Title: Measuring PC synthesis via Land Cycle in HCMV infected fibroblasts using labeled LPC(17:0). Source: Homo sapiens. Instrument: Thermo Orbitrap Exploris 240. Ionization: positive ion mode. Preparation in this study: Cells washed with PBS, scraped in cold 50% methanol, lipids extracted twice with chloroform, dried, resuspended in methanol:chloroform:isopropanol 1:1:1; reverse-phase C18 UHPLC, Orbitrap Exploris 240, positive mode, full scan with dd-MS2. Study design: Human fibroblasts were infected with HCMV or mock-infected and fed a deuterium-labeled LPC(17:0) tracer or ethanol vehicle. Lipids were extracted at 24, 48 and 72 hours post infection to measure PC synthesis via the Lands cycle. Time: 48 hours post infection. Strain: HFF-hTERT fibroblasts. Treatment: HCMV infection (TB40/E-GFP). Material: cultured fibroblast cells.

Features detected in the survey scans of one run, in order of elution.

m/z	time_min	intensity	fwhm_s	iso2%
842.5259	8.20	1.4e5	5	-
831.6958	8.20	1.4e5	6	-
695.4990	8.20	1.3e5	3	-
448.2692	8.20	8.7e4	12	-
660.5926	8.21	5.4e5	5	-
762.5592	8.21	2.6e5	4	-
694.4963	8.21	1.6e5	5	-
753.4232	8.21	1.6e5	4	-
603.5397	8.21	1.4e5	6	-
656.6181	8.21	1.3e5	5	-
589.5548	8.21	1.1e5	4	-
1343.9300	8.22	5.7e5	4	-
701.4095	8.22	4.3e5	4	-
708.4930	8.22	3.9e5	5	-
615.4962	8.22	2.8e5	9	-
572.5246	8.22	1.4e5	4	-
847.6673	8.22	1.2e5	4	-
827.6889	8.22	1.1e5	8	-
638.5715	8.22	9.5e4	5	-
791.6799	8.22	9.1e4	7	-
593.5976	8.23	3.9e5	5	-
766.6562	8.23	3.8e5	5	-
604.6030	8.23	1.6e5	3	-
761.7125	8.23	1.5e5	5	-
537.4872	8.23	1.1e5	4	-
874.6345	8.23	1.1e5	3	-
871.6211	8.23	1.0e5	7	-
850.6579	8.23	9.8e4	3	-
825.5570	8.23	7.8e4	6	-
1061.6234	8.23	7.7e4	3	-
802.5736	8.24	5.5e5	9	-
885.7862	8.24	4.1e5	6	-
877.6389	8.24	3.6e5	4	-
623.5829	8.24	1.7e5	2	-
587.5488	8.24	1.3e5	3	-
802.6842	8.25	4.3e5	6	-
652.6713	8.25	2.8e5	5	-
624.6405	8.25	1.2e5	4	-
339.2892	8.25	8.8e4	7	-
610.5405	8.26	5.9e5	7	-
